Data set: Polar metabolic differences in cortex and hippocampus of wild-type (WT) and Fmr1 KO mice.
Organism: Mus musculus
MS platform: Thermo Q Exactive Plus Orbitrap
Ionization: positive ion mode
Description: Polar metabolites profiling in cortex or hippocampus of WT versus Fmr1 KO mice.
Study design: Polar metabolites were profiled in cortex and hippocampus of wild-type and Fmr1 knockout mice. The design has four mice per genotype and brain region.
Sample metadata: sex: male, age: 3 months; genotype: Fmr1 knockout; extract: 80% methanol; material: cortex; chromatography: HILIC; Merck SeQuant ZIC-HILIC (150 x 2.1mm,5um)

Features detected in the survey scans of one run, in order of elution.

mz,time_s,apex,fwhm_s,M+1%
198.112,38,3.2e4,61,-
125.060,38,2.2e4,12,-
158.083,40,7.4e4,7,-
182.118,40,4.1e4,75,-
161.107,40,3.6e4,50,-
174.149,40,3.4e4,23,-
163.098,40,3.0e4,10,-
550.628,40,2.8e4,16,-
209.128,40,2.6e4,12,-
277.179,41,3.1e4,42,-
134.096,41,2.7e4,9,-
150.103,41,2.6e4,13,-
176.143,41,2.5e4,20,-
283.175,41,2.5e4,13,-
118.069,42,3.2e4,58,-
270.242,42,2.0e4,18,-
212.105,44,4.1e4,23,-
158.083,45,7.8e4,7,-
171.157,45,4.7e4,13,-
226.216,45,2.7e4,12,-
79.042,45,2.5e4,13,-
183.149,45,2.5e4,13,-
164.093,45,2.5e4,12,-
179.118,45,2.3e4,23,-
436.170,47,4.4e4,18,-
101.071,47,3.6e4,19,-
132.077,48,3.4e4,57,-
107.061,48,2.1e4,12,-
150.058,50,3.0e4,20,-
124.052,50,2.1e4,10,-
238.167,51,3.1e4,34,-
191.111,51,2.9e4,23,-
242.158,51,2.4e4,18,-
164.136,53,3.8e4,12,-
106.087,53,3.2e4,25,-
149.082,53,2.8e4,31,-
222.149,53,2.7e4,54,-
366.210,53,2.5e4,23,-
184.133,53,2.1e4,20,-
186.149,54,2.8e4,48,-
154.097,54,2.6e4,16,-
103.956,56,6.2e5,6,-
168.069,56,4.7e5,6,-
278.038,56,4.2e5,6,-
435.167,56,3.4e5,6,-
243.185,56,3.2e5,13,-
105.954,56,2.9e5,6,-
280.036,56,1.9e5,7,-
290.074,56,1.9e5,6,-
411.094,56,1.9e5,6,-
236.028,56,1.8e5,7,-
133.076,56,1.6e5,6,-
198.080,56,1.2e5,10,-
206.025,56,1.1e5,9,-
410.274,56,9.7e4,6,-
209.107,56,9.5e4,6,-
292.072,56,7.4e4,12,-
166.072,56,5.9e4,10,-
314.284,56,4.8e4,47,-
154.065,56,4.8e4,25,-
203.121,56,4.6e4,19,-
143.064,56,4.5e4,41,-
184.189,56,4.5e4,41,-
256.169,56,3.9e4,15,-
252.048,56,3.8e4,20,-
138.103,56,3.6e4,13,-
277.105,56,3.5e4,37,-
134.060,56,3.3e4,25,-
112.040,56,3.2e4,20,-
445.407,56,3.1e4,18,-
164.071,56,3.1e4,10,-
201.204,56,3.1e4,26,-
148.076,56,2.5e4,20,-
156.050,57,4.6e4,70,-
121.065,57,2.8e4,41,-
123.040,59,4.4e4,73,-
130.164,59,3.5e4,12,-
209.154,59,2.6e4,16,-
231.149,60,4.3e4,32,-
203.184,60,3.2e4,41,-
181.122,60,3.2e4,48,-
196.133,60,2.8e4,22,-
391.283,60,2.6e4,23,-
161.111,60,2.2e4,19,-
382.041,61,1.0e5,6,-
97.065,61,3.7e4,53,-
213.123,61,2.6e4,13,-
121.029,61,2.5e4,12,-
92.037,63,4.6e5,13,-
168.069,63,2.9e5,7,-
229.170,63,1.2e5,7,-
130.154,63,4.9e4,41,-
215.094,63,3.5e4,23,-
182.081,63,3.2e4,38,-
263.081,63,2.9e4,10,-
142.159,63,2.8e4,25,-
214.159,63,2.8e4,20,-
251.054,63,2.8e4,50,-
174.149,63,2.7e4,23,-
227.200,63,2.6e4,12,-
